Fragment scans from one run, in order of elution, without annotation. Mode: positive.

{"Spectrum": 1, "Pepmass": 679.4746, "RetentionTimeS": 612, "MZ": [81.0316,87.0443,117.0900,166.1310,175.1332,215.1478,233.1730,244.1655,267.1779,331.2254,337.1046,338.1195,365.1351,366.1430,367.1484,371.2376,389.2507,409.2668,409.7607,438.2876,447.3048,563.3740,621.4229,676.7909,677.1210,677.4071,677.4498,677.7866], "rel_int": [0.14,0.07,0.17,0.09,0.12,0.08,0.08,0.08,0.12,0.06,0.39,0.06,1.00,0.14,0.07,0.06,0.09,0.06,0.06,0.12,0.10,0.07,0.09,0.19,0.27,0.36,0.22,0.12]}

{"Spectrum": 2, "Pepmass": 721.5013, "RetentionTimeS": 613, "MZ": [101.0726,117.0905,187.1589,292.9681,297.2054,301.2036,337.1043,383.1265,383.2205,419.2516,499.6664,607.3743,653.5011,666.4708,667.4254,675.4954,676.5015,677.4953,678.5123,685.4374,689.0118,705.4749,717.5321,718.5210,719.4897,719.5568,719.6351,719.9969], "rel_int": [0.09,0.23,0.09,0.09,0.07,0.09,0.08,0.07,0.08,0.16,0.08,0.07,0.07,0.09,0.09,1.00,0.65,0.29,0.08,0.17,0.08,0.08,0.12,0.08,0.14,0.18,0.08,0.08]}

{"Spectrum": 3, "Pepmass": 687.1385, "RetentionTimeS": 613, "MZ": [81.0320,99.0798,117.0905,157.1036,175.1328,186.1264,215.1481,244.1689,247.8304,267.1751,273.1884,302.2079,305.8715,363.9153,389.2513,438.2875,447.2928,467.3093,505.3335,621.4195,679.4653,679.8116,684.4709,684.8069,685.1508,685.4377,685.4880,687.1393], "rel_int": [0.02,0.02,0.05,0.02,0.03,0.03,0.02,0.02,0.02,0.04,0.02,0.02,0.02,0.02,0.02,0.03,0.03,0.02,0.02,0.02,0.03,0.02,0.02,0.03,0.07,0.05,0.07,1.00]}

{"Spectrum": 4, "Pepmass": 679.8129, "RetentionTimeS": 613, "MZ": [87.0454,99.0802,117.0917,175.1327,186.1276,233.1751,247.8367,267.1758,273.1883,305.8727,325.2217,337.1080,338.1106,365.1367,366.1408,409.2703,409.7666,438.2872,447.2919,505.3436,563.3782,621.4157,676.7825,677.1296,677.4089,677.4453,677.7883,678.1259], "rel_int": [0.14,0.08,0.22,0.10,0.07,0.14,0.09,0.11,0.10,0.08,0.10,0.41,0.08,1.00,0.22,0.10,0.07,0.09,0.13,0.09,0.07,0.08,0.16,0.21,0.33,0.24,0.12,0.07]}

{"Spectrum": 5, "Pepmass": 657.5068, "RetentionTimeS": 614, "MZ": [83.0857,87.0440,101.0711,155.1086,186.1199,243.1676,317.1732,318.1789,319.1868,357.2723,361.2321,371.2573,381.9281,390.3070,401.2680,438.2918,467.3004,515.3666,573.4219,653.5356,654.4329,654.5343,654.7290,655.4021,655.5002,655.5314,655.9243,657.5081], "rel_int": [0.03,0.03,0.05,0.04,0.03,0.04,1.00,0.05,0.04,0.04,0.06,0.08,0.03,0.03,0.06,0.06,0.03,0.03,0.03,0.06,0.04,0.34,0.04,0.05,0.16,0.21,0.05,0.85]}

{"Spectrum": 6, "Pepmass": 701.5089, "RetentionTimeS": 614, "MZ": [157.1268,206.1382,282.8573,307.2690,335.2187,356.1277,365.1335,389.2283,401.2191,403.2398,411.2983,419.2160,419.2547,420.2596,428.0994,445.2669,647.3674,680.6077,697.5278,697.5601,698.4471,698.5557,698.9567,699.4085,699.4827,699.5518,699.9868,701.5120], "rel_int": [0.04,0.04,0.04,0.04,0.04,0.04,0.05,0.05,0.04,0.05,0.05,0.06,0.31,0.04,0.04,0.04,0.05,0.04,0.06,0.11,0.39,0.18,0.24,0.12,0.24,0.19,0.15,1.00]}

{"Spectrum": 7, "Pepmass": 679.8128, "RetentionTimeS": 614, "MZ": [81.0313,87.0454,99.0787,115.0759,117.0921,157.1234,175.1329,186.1233,215.1471,233.1768,244.1698,247.8351,267.1770,286.8622,337.1066,338.1111,365.1384,366.1424,380.2436,389.2545,409.2688,438.2892,447.3003,563.3723,663.4506,676.5041,677.1268,677.4054], "rel_int": [0.10,0.16,0.11,0.11,0.13,0.11,0.14,0.10,0.10,0.17,0.16,0.15,0.08,0.09,0.42,0.08,1.00,0.23,0.12,0.13,0.16,0.17,0.14,0.08,0.14,0.13,0.15,0.40]}

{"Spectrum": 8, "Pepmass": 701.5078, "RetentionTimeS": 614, "MZ": [87.0431,225.1634,327.2286,341.1832,385.2350,387.2388,389.2337,401.2432,413.3062,419.2556,420.2517,465.3601,543.4197,624.4977,675.4501,693.9459,697.5668,698.0463,698.3982,698.4583,698.5413,698.8577,698.9597,699.4750,699.5427,699.9808,701.5112], "rel_int": [0.04,0.03,0.08,0.04,0.07,0.03,0.03,0.05,0.03,0.34,0.14,0.04,0.04,0.03,0.04,0.04,0.04,0.03,0.06,0.25,0.08,0.05,0.18,0.19,0.16,0.22,1.00]}

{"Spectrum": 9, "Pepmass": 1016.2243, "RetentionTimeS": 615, "MZ": [87.0443,99.0800,117.0910,157.1216,233.1735,447.2994,505.3295,561.3706,563.3840,621.4173,679.4548,680.4719,737.5078,795.5532,796.5498,853.5797,854.5883,911.6157,912.6245,969.6636,994.6700,995.1746,995.6708,1012.7213,1013.2667,1013.7349,1014.2349,1016.2208], "rel_int": [0.30,0.10,0.12,0.11,0.16,0.14,0.10,0.08,0.12,0.16,0.14,0.09,0.20,0.16,0.09,0.23,0.09,0.10,0.08,0.09,0.10,0.17,0.09,0.11,0.10,0.10,0.14,1.00]}

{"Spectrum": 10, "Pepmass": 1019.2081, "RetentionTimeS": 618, "MZ": [87.0432,175.1301,389.2481,447.2815,505.3314,563.3735,621.4209,679.4619,680.4725,737.4993,738.5006,795.5398,796.5274,853.5823,854.5770,911.6271,912.6164,969.6659,994.6848,995.1792,995.6707,1015.2043,1015.7073,1016.2291,1016.7321,1017.2296,1017.6817,1019.2068], "rel_int": [0.03,0.01,0.01,0.01,0.02,0.02,0.02,0.02,0.01,0.03,0.01,0.03,0.01,0.02,0.01,0.02,0.01,0.01,0.01,0.02,0.01,0.03,0.05,0.10,0.12,0.06,0.16,1.00]}

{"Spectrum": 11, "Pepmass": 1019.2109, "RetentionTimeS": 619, "MZ": [87.0429,99.0812,117.0905,447.2987,505.3307,563.3767,621.4155,679.4598,680.4568,737.4981,738.4891,795.5427,853.5813,854.5935,911.6402,912.6323,969.6741,994.6769,995.1753,995.6910,1015.2032,1015.2677,1015.7138,1016.2241,1016.7336,1017.2321,1017.6842,1019.2065], "rel_int": [0.01,0.01,0.01,0.01,0.01,0.01,0.01,0.02,0.01,0.02,0.01,0.02,0.02,0.01,0.01,0.01,0.01,0.01,0.01,0.01,0.03,0.01,0.04,0.13,0.15,0.08,0.15,1.00]}

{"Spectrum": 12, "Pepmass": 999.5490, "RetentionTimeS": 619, "MZ": [115.0741,233.1807,336.1191,337.0025,337.0515,337.1041,338.1081,339.1109,341.2293,685.4329,686.4478,687.4492,995.6670,996.6974,997.7086,999.5418], "rel_int": [0.02,0.01,0.01,0.01,0.03,1.00,0.18,0.02,0.02,0.19,0.07,0.01,0.02,0.01,0.01,0.03]}

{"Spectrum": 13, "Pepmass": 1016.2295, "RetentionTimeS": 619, "MZ": [87.0432,117.0891,175.1332,233.1775,389.2571,447.2964,505.3273,563.3768,621.4188,622.4201,679.4557,680.4543,737.5004,738.4966,795.5389,796.5353,853.5829,854.5805,911.5984,911.6453,912.6306,970.6605,994.6798,995.1762,995.6874,1013.7471,1014.2412,1016.2281], "rel_int": [0.20,0.22,0.10,0.12,0.10,0.14,0.22,0.18,0.32,0.10,0.24,0.09,0.28,0.14,0.18,0.12,0.15,0.08,0.08,0.09,0.11,0.08,0.18,0.08,0.09,0.11,0.09,1.00]}

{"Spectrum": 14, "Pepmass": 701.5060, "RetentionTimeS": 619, "MZ": [81.0283,157.1218,243.1645,286.8571,307.2620,337.1034,364.2517,385.2463,387.2494,389.2289,414.2964,417.2617,419.2515,420.2569,447.2941,563.3681,603.9187,630.5419,687.1426,697.5376,698.4554,698.5350,698.9478,699.4719,699.5522,699.9589,701.5082], "rel_int": [0.06,0.08,0.06,0.12,0.10,0.09,0.07,0.11,0.11,0.12,0.11,0.17,0.51,0.20,0.06,0.07,0.07,0.07,0.12,0.10,0.23,0.20,0.50,0.47,0.13,0.16,1.00]}

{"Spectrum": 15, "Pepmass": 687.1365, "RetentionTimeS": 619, "MZ": [81.0311,87.0435,99.0816,117.0921,175.1333,186.1245,215.1481,233.1750,244.1658,247.8313,267.1797,273.1864,305.8736,325.2214,389.2539,438.2896,447.2931,467.3090,496.3302,505.3343,525.3497,563.3763,621.4168,679.4636,679.8056,685.1492,685.4365,687.1385], "rel_int": [0.01,0.01,0.02,0.02,0.02,0.02,0.01,0.01,0.02,0.02,0.02,0.01,0.03,0.02,0.02,0.02,0.02,0.02,0.02,0.02,0.02,0.02,0.02,0.03,0.01,0.04,0.71,1.00]}

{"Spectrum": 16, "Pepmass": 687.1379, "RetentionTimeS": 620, "MZ": [99.0801,117.0910,157.1200,175.1330,186.1240,215.1452,244.1649,247.8291,267.1781,305.8741,306.2081,325.2217,363.9170,380.2499,409.2682,438.2917,438.7856,447.2920,467.3107,496.3286,505.3352,525.3553,563.3765,621.4151,679.4629,685.1465,685.4355,687.1385], "rel_int": [0.02,0.03,0.02,0.02,0.02,0.01,0.01,0.02,0.02,0.02,0.02,0.02,0.01,0.01,0.02,0.01,0.01,0.02,0.02,0.02,0.02,0.02,0.02,0.02,0.04,0.04,0.48,1.00]}

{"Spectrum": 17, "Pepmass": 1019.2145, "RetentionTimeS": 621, "MZ": [87.0434,99.0817,117.0892,157.1216,389.2676,447.2924,505.3284,563.3787,621.4146,622.4304,679.4530,680.4579,737.5059,738.5059,795.5508,796.5448,853.5823,911.6313,969.6537,970.6717,994.6751,1015.2016,1015.7114,1016.2298,1016.7316,1017.2367,1017.6832,1019.2113], "rel_int": [0.02,0.01,0.02,0.01,0.02,0.02,0.01,0.02,0.02,0.01,0.01,0.01,0.03,0.01,0.02,0.01,0.02,0.01,0.01,0.01,0.01,0.02,0.02,0.14,0.12,0.09,0.09,1.00]}

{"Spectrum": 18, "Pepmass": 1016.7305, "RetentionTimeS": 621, "MZ": [87.0447,99.0802,117.0906,157.1188,175.1350,203.1294,233.1750,389.2521,447.2860,505.3324,545.3601,563.3762,621.4164,622.4005,679.4619,680.4745,737.4952,738.4984,795.5427,796.5367,853.5695,854.5867,911.6218,969.6683,970.6646,1013.7505,1015.2160,1016.7354], "rel_int": [0.22,0.15,0.14,0.09,0.15,0.07,0.14,0.08,0.10,0.10,0.07,0.14,0.16,0.06,0.24,0.09,0.16,0.06,0.17,0.07,0.15,0.09,0.14,0.09,0.07,0.11,0.11,1.00]}

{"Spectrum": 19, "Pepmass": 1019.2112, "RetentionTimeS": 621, "MZ": [87.0443,99.0817,117.0937,389.2480,447.2946,505.3344,563.3831,621.4178,679.4615,680.4636,737.4913,795.5469,796.5476,853.5861,854.6003,911.6284,969.6744,970.6688,994.6779,995.1784,1015.2101,1015.7047,1015.7639,1016.2294,1016.7330,1017.2307,1017.6838,1019.2094], "rel_int": [0.02,0.01,0.01,0.01,0.02,0.02,0.02,0.02,0.02,0.01,0.01,0.02,0.01,0.01,0.01,0.02,0.01,0.01,0.01,0.01,0.01,0.02,0.02,0.07,0.11,0.08,0.08,1.00]}

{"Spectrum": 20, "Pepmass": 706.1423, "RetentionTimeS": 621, "MZ": [157.1029,175.1287,175.1490,215.1432,331.2086,365.1356,366.1405,367.1405,376.7754,387.2227,496.3242,505.3398,583.3935,612.3926,621.4221,677.4410,686.8068,687.1375,687.4813,687.8188,701.0500,702.5264,703.5358,703.5895,704.1630,704.4695,704.5769,706.1455], "rel_int": [0.08,0.07,0.08,0.10,0.07,1.00,0.08,0.08,0.06,0.10,0.07,0.07,0.07,0.06,0.06,0.11,0.56,0.63,0.11,0.11,0.07,0.19,0.15,0.12,0.11,0.30,0.13,0.93]}

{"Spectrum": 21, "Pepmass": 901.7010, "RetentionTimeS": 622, "MZ": [87.0431,101.0689,283.2570,284.2691,315.8592,343.2321,354.9082,445.2939,566.7170,591.3672,686.8015,815.5388,849.5954,878.6324,879.5784,885.1080,895.8663,897.4888,897.6768,898.6548,898.9248,899.0902,899.1358,899.2710,899.6319,899.9376,900.1434,901.6879], "rel_int": [0.05,0.08,0.07,0.04,0.04,0.05,0.04,0.04,0.04,0.05,0.08,0.09,0.04,0.04,0.05,0.04,0.04,0.04,0.14,0.12,0.04,0.05,0.08,0.05,0.18,0.04,0.10,1.00]}

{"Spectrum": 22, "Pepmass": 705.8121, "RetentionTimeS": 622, "MZ": [99.0816,117.0911,175.1303,215.1415,255.2315,365.1375,366.1385,367.1459,389.2885,408.2572,417.2664,418.2749,419.2505,420.2509,497.3380,686.8087,687.1360,687.4269,687.4731,687.8086,688.4864,702.5146,702.5885,703.4086,703.5312,703.5957,704.1536,705.8102], "rel_int": [0.12,0.13,0.06,0.11,0.09,0.75,0.21,0.11,0.06,0.09,0.08,0.07,0.08,0.06,0.06,0.26,0.28,0.08,0.07,0.12,0.06,0.26,0.15,0.09,0.19,0.14,0.16,1.00]}

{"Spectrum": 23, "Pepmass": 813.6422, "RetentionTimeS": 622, "MZ": [87.0456,101.0724,247.1395,284.2608,338.1151,363.2713,429.2951,485.2846,529.3522,531.3449,531.4127,533.3466,542.0172,559.9521,647.4488,687.1319,727.5039,792.0340,809.5939,809.6872,810.6009,810.7273,811.5001,811.5862,811.8999,811.9674,812.0699,813.6406], "rel_int": [0.08,0.05,0.07,0.06,0.04,0.04,0.04,0.04,0.08,0.05,0.08,0.04,0.04,0.04,0.06,0.04,0.04,0.06,0.24,0.07,0.21,0.05,0.04,0.18,0.06,0.04,0.09,1.00]}

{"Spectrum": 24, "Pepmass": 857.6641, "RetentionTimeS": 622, "MZ": [87.0462,101.0942,175.1308,244.1622,284.2640,344.9100,365.1284,409.2675,443.3405,467.8042,487.3323,525.3552,569.3380,583.3940,584.4092,597.4060,795.5699,803.2190,803.5498,853.5522,853.6379,854.6016,854.6514,854.7218,855.5240,855.5788,855.6718,857.6663], "rel_int": [0.09,0.04,0.05,0.06,0.04,0.04,0.06,0.06,0.04,0.06,0.04,0.05,0.04,0.04,0.04,0.04,0.04,0.08,0.04,0.07,0.08,0.08,0.14,0.05,0.04,0.10,0.11,1.00]}

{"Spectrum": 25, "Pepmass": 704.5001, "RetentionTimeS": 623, "MZ": [81.0310,87.0413,101.0704,101.0991,117.0925,233.1794,302.2016,305.8679,361.2369,365.1360,366.1356,367.1434,389.2252,417.2596,418.2673,419.2537,420.2551,580.6813,679.4542,686.8069,687.1329,701.4964,701.5334,702.4865,702.5293], "rel_int": [0.24,0.14,0.12,0.08,0.08,0.10,0.14,0.12,0.08,1.00,0.13,0.09,0.12,0.13,0.09,0.27,0.09,0.08,0.10,0.20,0.21,0.25,0.36,0.22,0.38]}

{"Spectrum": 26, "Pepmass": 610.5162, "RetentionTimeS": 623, "MZ": [200.1265,217.0110,226.9500,235.1350,249.0646,263.2083,273.1806,283.2727,321.1454,327.1917,337.1028,389.2538,589.0103,590.0699,594.2562,607.3781,607.4324,607.4741,607.5106,607.8992,608.4556,608.5377,608.9507,610.5132], "rel_int": [0.02,0.02,0.03,0.02,0.02,0.02,0.02,0.02,0.02,0.02,0.02,0.02,0.02,0.02,0.02,0.02,0.02,0.05,0.05,0.05,0.02,0.02,0.02,1.00]}

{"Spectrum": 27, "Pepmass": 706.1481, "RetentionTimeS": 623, "MZ": [81.0308,87.0435,101.0972,115.0753,257.1637,277.1794,286.8630,316.2244,365.1371,366.1380,418.2613,419.2510,420.2527,447.2989,554.8779,686.7977,687.1472,687.4699,698.8239,702.5139,702.9692,703.1269,703.5247,703.8148,704.1602,704.4675,704.5059,706.1506], "rel_int": [0.07,0.11,0.07,0.06,0.05,0.05,0.05,0.04,0.58,0.12,0.05,0.14,0.06,0.05,0.04,0.29,0.09,0.12,0.05,0.09,0.05,0.04,0.08,0.13,0.06,0.18,0.22,1.00]}

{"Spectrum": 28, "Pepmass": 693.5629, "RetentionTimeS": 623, "MZ": [87.0417,117.0883,159.1385,175.1298,200.1197,229.1449,233.1727,276.8539,302.2068,383.2056,385.2275,411.2499,413.2697,472.8259,505.3376,525.3503,591.3652,689.4763,690.4631,690.5329,691.4594,691.7885,693.5629], "rel_int": [0.13,0.14,0.08,0.11,0.10,0.06,0.06,0.06,0.08,0.07,0.28,0.06,0.09,0.06,0.06,0.09,0.06,0.09,0.24,0.21,0.55,0.15,1.00]}

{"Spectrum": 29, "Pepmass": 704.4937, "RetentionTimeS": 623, "MZ": [87.0439,101.0927,117.0908,175.1317,215.1468,233.1738,269.2502,302.2095,365.1345,366.1335,409.2719,417.2628,419.2526,563.3748,621.4222,675.4484,686.8040,687.1272,701.5208,702.4652,702.5463,704.4973], "rel_int": [0.15,0.09,0.11,0.12,0.10,0.12,0.14,0.13,1.00,0.11,0.10,0.26,0.64,0.12,0.14,0.11,0.11,0.11,0.17,0.14,0.33,0.29]}

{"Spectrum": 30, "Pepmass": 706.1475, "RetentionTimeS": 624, "MZ": [81.0307,87.0456,101.0974,117.0904,233.1767,247.8290,258.1653,267.1731,363.2442,365.1371,366.1439,419.2521,420.2598,467.3008,475.2856,496.3284,621.4226,686.8115,687.1367,687.4780,702.5099,702.5625,703.5290,703.8193,704.1458,704.4805,706.1490], "rel_int": [0.07,0.05,0.06,0.08,0.04,0.06,0.05,0.06,0.06,0.51,0.08,0.16,0.06,0.04,0.03,0.04,0.04,0.12,0.17,0.05,0.03,0.03,0.17,0.14,0.09,0.24,1.00]}

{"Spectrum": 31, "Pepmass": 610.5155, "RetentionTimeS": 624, "MZ": [81.0281,145.0910,226.7397,233.1180,250.0014,262.2194,263.2144,265.1407,301.1813,306.2677,307.2729,330.1730,337.1147,364.2528,420.3557,554.8757,566.9780,571.0364,582.6358,585.4002,590.5592,603.9491,607.4108,607.4635,608.1646,608.7302,610.5130], "rel_int": [0.03,0.06,0.04,0.03,0.03,0.05,0.03,0.03,0.07,0.03,0.04,0.04,0.03,0.05,0.03,0.03,0.03,0.05,0.03,0.04,0.04,0.04,0.03,0.12,0.07,0.03,1.00]}

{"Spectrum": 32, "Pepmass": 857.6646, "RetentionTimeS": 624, "MZ": [87.0404,115.0773,186.1251,283.2622,284.2709,305.8709,409.2726,409.7754,438.7991,496.3305,583.8987,665.4261,670.9554,795.5343,802.8985,803.2091,803.4597,803.8804,853.5830,853.6421,853.7133,854.5379,854.6823,855.3317,855.6310,855.6773,856.0620,857.6683], "rel_int": [0.05,0.05,0.04,0.07,0.07,0.04,0.05,0.04,0.04,0.04,0.06,0.04,0.05,0.05,0.06,0.06,0.04,0.05,0.07,0.10,0.08,0.04,0.08,0.04,0.08,0.08,0.04,1.00]}

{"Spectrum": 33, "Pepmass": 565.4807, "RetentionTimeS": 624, "MZ": [115.9629,117.0850,118.9750,121.0935,135.0806,140.0474,184.8900,282.2986,283.2838,309.3275,310.3135,311.3027,327.7990,328.3466,348.8871,352.8062,395.0070,409.7739,479.9824,516.3171,523.2548,525.2891,562.3331,562.5106,563.3671,563.4284,563.4880,565.4760], "rel_int": [0.02,0.03,0.02,0.02,0.02,0.02,0.03,0.04,0.03,0.03,0.09,0.03,0.03,0.05,0.02,0.02,0.03,0.02,0.02,0.03,0.02,0.02,0.10,0.03,0.12,0.02,0.04,1.00]}

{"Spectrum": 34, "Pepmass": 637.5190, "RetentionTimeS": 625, "MZ": [81.0711,87.0425,101.0701,123.1117,229.1486,233.0737,241.1058,259.0495,259.1614,263.2314,279.0444,282.2823,302.1844,325.2022,337.1018,353.2453,354.2429,355.2122,357.2286,431.2499,471.0213,565.3275,587.9329,634.4517,634.4941,635.3253,635.5192,637.5237], "rel_int": [0.10,0.12,0.25,0.07,0.15,0.38,0.08,0.07,0.08,0.08,0.12,0.08,0.08,0.24,0.16,0.61,0.09,0.10,0.08,0.07,0.08,0.08,0.12,0.13,0.16,0.07,0.53,1.00]}

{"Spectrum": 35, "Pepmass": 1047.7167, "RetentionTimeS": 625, "MZ": [87.0443,115.0753,117.0900,186.1243,219.0041,561.3881,564.0511,574.3000,737.4922,803.2620,824.5532,853.5976,855.5759,894.2139,994.6633,1006.9070,1018.7056,1019.2063,1023.6722,1023.7250,1024.2023,1024.6924,1028.7538,1044.2295,1044.7388,1045.2340,1045.7476,1047.7213], "rel_int": [0.06,0.03,0.03,0.05,0.02,0.03,0.02,0.02,0.04,0.02,0.03,0.03,0.02,0.03,0.02,0.02,0.04,0.04,0.02,0.03,0.05,0.07,0.02,0.14,0.19,0.13,0.09,1.00]}

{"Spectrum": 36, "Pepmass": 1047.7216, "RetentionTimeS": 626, "MZ": [81.0323,87.0442,101.0972,198.0863,255.1596,306.1643,313.1996,400.2556,619.4208,679.4633,716.5176,737.5011,853.5949,881.5842,951.6562,960.6556,967.4481,1019.1989,1023.7117,1024.2001,1024.6942,1024.7252,1044.2256,1044.7354,1045.2448,1045.6250,1045.7466,1047.7223], "rel_int": [0.03,0.12,0.03,0.02,0.02,0.02,0.02,0.02,0.02,0.02,0.02,0.02,0.02,0.02,0.02,0.02,0.02,0.03,0.05,0.03,0.04,0.04,0.11,0.22,0.10,0.02,0.13,1.00]}

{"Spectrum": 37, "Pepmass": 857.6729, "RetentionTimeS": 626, "MZ": [99.0821,157.1268,186.1234,284.2671,326.9109,331.1953,335.1793,467.3097,495.3239,525.3440,554.3794,583.3962,661.4733,737.5007,795.5447,803.8802,844.9000,853.5902,853.7094,853.9489,854.5707,854.6385,854.7181,855.5721,855.6486,855.7234,856.0856,857.6689], "rel_int": [0.04,0.05,0.03,0.03,0.02,0.03,0.03,0.07,0.03,0.05,0.03,0.04,0.03,0.04,0.03,0.03,0.02,0.07,0.05,0.03,0.04,0.06,0.03,0.05,0.09,0.04,0.05,1.00]}

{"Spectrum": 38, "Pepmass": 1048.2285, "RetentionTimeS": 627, "MZ": [87.0438,186.1243,200.1224,203.1249,273.1563,384.2748,679.4578,738.5009,853.5681,882.5736,909.6243,990.6261,1000.7087,1024.1927,1024.7098,1040.3704,1044.2344,1044.7350,1044.9562,1045.1193,1045.2430,1045.6703,1045.7598,1046.2385,1046.3761,1046.4642,1046.7072,1048.2262], "rel_int": [0.13,0.03,0.04,0.03,0.02,0.02,0.03,0.02,0.02,0.02,0.02,0.02,0.03,0.04,0.03,0.02,0.13,0.19,0.02,0.02,0.17,0.02,0.19,0.08,0.03,0.04,1.00,0.99]}

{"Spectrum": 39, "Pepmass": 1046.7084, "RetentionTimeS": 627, "MZ": [87.0435,233.1781,261.1752,313.1953,341.1992,365.1515,371.2446,389.2420,429.2752,564.3824,647.9370,679.4588,707.4644,737.5143,738.5343,765.4846,853.5847,969.6736,1018.7534,1019.1917,1023.7043,1024.1892,1024.7086,1025.2120,1042.7554,1044.2272,1044.7289,1046.7119], "rel_int": [0.11,0.03,0.03,0.02,0.03,0.02,0.03,0.03,0.03,0.02,0.02,0.02,0.02,0.04,0.02,0.02,0.02,0.03,0.02,0.02,0.06,0.08,0.06,0.02,0.02,0.11,0.15,1.00]}

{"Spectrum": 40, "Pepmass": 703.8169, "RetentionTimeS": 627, "MZ": [81.0315,87.0445,99.0802,117.0903,175.1363,200.1224,203.1243,247.8346,267.1811,325.2209,365.1379,389.2444,447.2864,467.3213,563.3793,619.4008,621.4208,679.4598,700.4808,700.9925,701.5245,703.8112], "rel_int": [0.34,0.46,0.18,0.33,0.26,0.18,0.17,0.18,0.31,0.28,1.00,0.31,0.20,0.18,0.34,0.18,0.21,0.24,0.25,0.18,0.56,0.40]}

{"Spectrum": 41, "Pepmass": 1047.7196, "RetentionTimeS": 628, "MZ": [87.0437,115.0765,117.0908,175.1313,200.1213,203.1276,233.1757,313.1971,341.1937,447.3019,487.3307,621.4186,649.4221,679.4728,737.5040,893.3992,911.6224,969.6596,970.6856,1023.6957,1024.1962,1025.2166,1043.2777,1044.2389,1044.7434,1045.2390,1045.7411,1047.7189], "rel_int": [0.10,0.01,0.05,0.02,0.01,0.02,0.02,0.02,0.02,0.02,0.02,0.01,0.02,0.02,0.03,0.02,0.02,0.02,0.02,0.04,0.04,0.02,0.02,0.12,0.12,0.13,0.07,1.00]}

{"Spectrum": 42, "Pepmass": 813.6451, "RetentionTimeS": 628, "MZ": [101.0722,145.0876,175.1317,240.2195,283.2667,284.2617,295.8650,315.1978,529.3660,533.4348,557.3967,630.0656,701.5002,702.5139,707.1600,792.5607,809.5460,809.5948,809.6830,809.7449,810.5506,810.6208,811.6021,811.6938,811.8945,812.0703,812.1228,813.6436], "rel_int": [0.02,0.03,0.03,0.02,0.03,0.04,0.02,0.02,0.02,0.02,0.02,0.02,0.02,0.03,0.02,0.02,0.02,0.02,0.04,0.02,0.03,0.04,0.06,0.02,0.03,0.06,0.02,1.00]}

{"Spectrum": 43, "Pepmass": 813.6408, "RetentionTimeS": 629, "MZ": [87.0427,101.0946,159.1162,248.1677,283.2595,284.2676,353.2344,395.9868,417.2339,489.3546,527.3271,551.8256,701.5069,702.5099,703.5153,719.1696,769.5150,770.5038,771.4980,809.6197,809.6851,810.5965,810.6478,810.7070,811.5773,811.6298,812.0602,813.6439], "rel_int": [0.03,0.02,0.02,0.02,0.03,0.04,0.01,0.02,0.02,0.01,0.01,0.02,0.07,0.05,0.02,0.02,0.08,0.03,0.01,0.03,0.06,0.03,0.02,0.02,0.03,0.06,0.03,1.00]}

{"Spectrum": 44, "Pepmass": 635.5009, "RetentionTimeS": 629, "MZ": [87.0440,101.0708,102.0718,131.0030,227.9582,254.7819,273.0520,282.2645,283.2793,299.1628,299.3046,325.2158,347.2041,351.2312,365.1258,537.5356,545.3643,591.0050,615.5712,631.7648,632.0867,632.4340,632.5267,632.7470,633.0760,633.4611,633.9403,635.5073], "rel_int": [0.04,1.00,0.14,0.04,0.04,0.05,0.04,0.14,0.11,0.04,0.06,0.04,0.04,0.33,0.04,0.07,0.05,0.04,0.05,0.05,0.07,0.31,0.10,0.13,0.04,0.15,0.05,0.59]}

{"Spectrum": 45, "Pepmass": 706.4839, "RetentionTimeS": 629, "MZ": [81.0300,87.0428,99.0800,117.0904,175.1349,186.1237,215.1461,247.8314,267.1771,273.1876,325.2228,365.1350,389.2564,409.2704,447.2933,467.3090,505.3374,583.4037,621.4169,679.4664,698.8289,703.5426,703.8157,704.1498,704.4925,704.8310,704.9685,706.4835], "rel_int": [0.02,0.03,0.02,0.04,0.03,0.03,0.02,0.02,0.02,0.02,0.02,0.08,0.02,0.02,0.03,0.03,0.02,0.02,0.02,0.03,0.02,0.02,0.05,0.05,0.10,0.09,0.02,1.00]}

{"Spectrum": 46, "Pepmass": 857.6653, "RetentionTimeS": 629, "MZ": [81.0335,101.0738,175.1326,197.1196,233.1724,283.2665,284.2725,325.2229,389.2527,438.2952,525.3521,563.3904,597.4125,641.4426,642.4366,679.4587,737.4913,795.5350,819.7980,853.5460,853.6395,853.7177,854.6757,854.6912,855.5805,855.6234,856.0751,857.6677], "rel_int": [0.01,0.02,0.02,0.02,0.02,0.03,0.04,0.01,0.02,0.02,0.03,0.02,0.01,0.02,0.01,0.02,0.02,0.02,0.02,0.04,0.04,0.02,0.03,0.03,0.03,0.05,0.02,1.00]}

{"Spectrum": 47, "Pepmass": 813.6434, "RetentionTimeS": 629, "MZ": [203.1291,283.2627,284.2653,309.2812,328.2870,337.1060,344.2436,415.2415,417.2345,527.3533,701.4525,701.5074,702.5090,703.2254,703.5254,706.1672,769.4987,770.4815,770.5295,792.0504,809.5747,809.6191,809.6837,810.1252,810.5688,810.6902,811.6000,813.6406], "rel_int": [0.02,0.02,0.04,0.02,0.02,0.02,0.02,0.02,0.03,0.01,0.02,0.14,0.05,0.02,0.02,0.02,0.07,0.03,0.02,0.02,0.02,0.02,0.04,0.02,0.05,0.04,0.05,1.00]}

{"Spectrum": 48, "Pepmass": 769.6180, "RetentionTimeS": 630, "MZ": [102.0764,249.1406,283.2619,284.2643,345.2372,417.2429,428.7065,429.2661,469.2999,481.3163,701.5087,702.5182,706.6115,707.1426,709.5546,740.3735,740.9964,765.0737,765.5462,765.5875,765.6189,765.6750,766.4562,766.4929,766.5909,767.5759,767.7925,769.6164], "rel_int": [0.02,0.03,0.05,0.02,0.02,0.03,0.02,0.03,0.03,0.03,0.11,0.05,0.03,0.03,0.03,0.03,0.03,0.03,0.03,0.04,0.05,0.03,0.03,0.03,0.05,0.06,0.02,1.00]}

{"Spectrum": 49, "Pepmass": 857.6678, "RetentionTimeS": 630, "MZ": [81.0688,99.0787,101.0688,117.0920,175.1334,273.1846,283.2617,284.2666,325.2194,331.2111,344.9050,525.3428,583.3918,612.4131,641.4352,728.5004,802.5359,802.8880,803.2257,803.5408,853.5851,853.6677,853.7329,854.5907,854.6321,854.7106,855.6380,857.6666], "rel_int": [0.02,0.02,0.02,0.02,0.03,0.02,0.02,0.05,0.02,0.02,0.02,0.02,0.03,0.02,0.02,0.02,0.02,0.03,0.02,0.03,0.03,0.06,0.03,0.02,0.03,0.02,0.03,1.00]}

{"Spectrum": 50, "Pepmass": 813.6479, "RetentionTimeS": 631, "MZ": [283.2627,284.2637,285.2685,418.2332,467.3188,475.2934,495.3156,531.4263,650.5698,678.9429,701.5061,702.4336,702.5102,729.0088,769.4899,770.5073,791.5303,809.6000,809.6937,810.0477,810.5183,810.6570,810.6937,811.5137,811.6068,811.9163,812.0564,813.6426], "rel_int": [0.09,0.03,0.01,0.01,0.02,0.01,0.02,0.02,0.02,0.02,0.15,0.02,0.03,0.01,0.09,0.04,0.01,0.03,0.03,0.01,0.02,0.02,0.02,0.02,0.08,0.02,0.03,1.00]}

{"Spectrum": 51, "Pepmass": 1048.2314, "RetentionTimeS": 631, "MZ": [87.0452,99.0797,117.0919,561.3652,563.3741,679.4579,680.4706,737.5002,738.5092,795.5431,853.5851,854.5685,911.6211,970.6634,1023.6998,1024.7004,1027.7058,1039.8342,1044.2334,1044.3829,1044.7261,1045.1683,1045.2408,1045.7446,1045.9949,1046.2529,1046.7037,1048.2280], "rel_int": [0.04,0.01,0.04,0.01,0.03,0.03,0.02,0.03,0.01,0.03,0.02,0.01,0.02,0.01,0.04,0.02,0.01,0.01,0.05,0.01,0.08,0.02,0.13,0.15,0.02,0.08,0.51,1.00]}

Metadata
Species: Homo sapiens
Acquired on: maXis
Material: feces
Title: Danone fermentation study
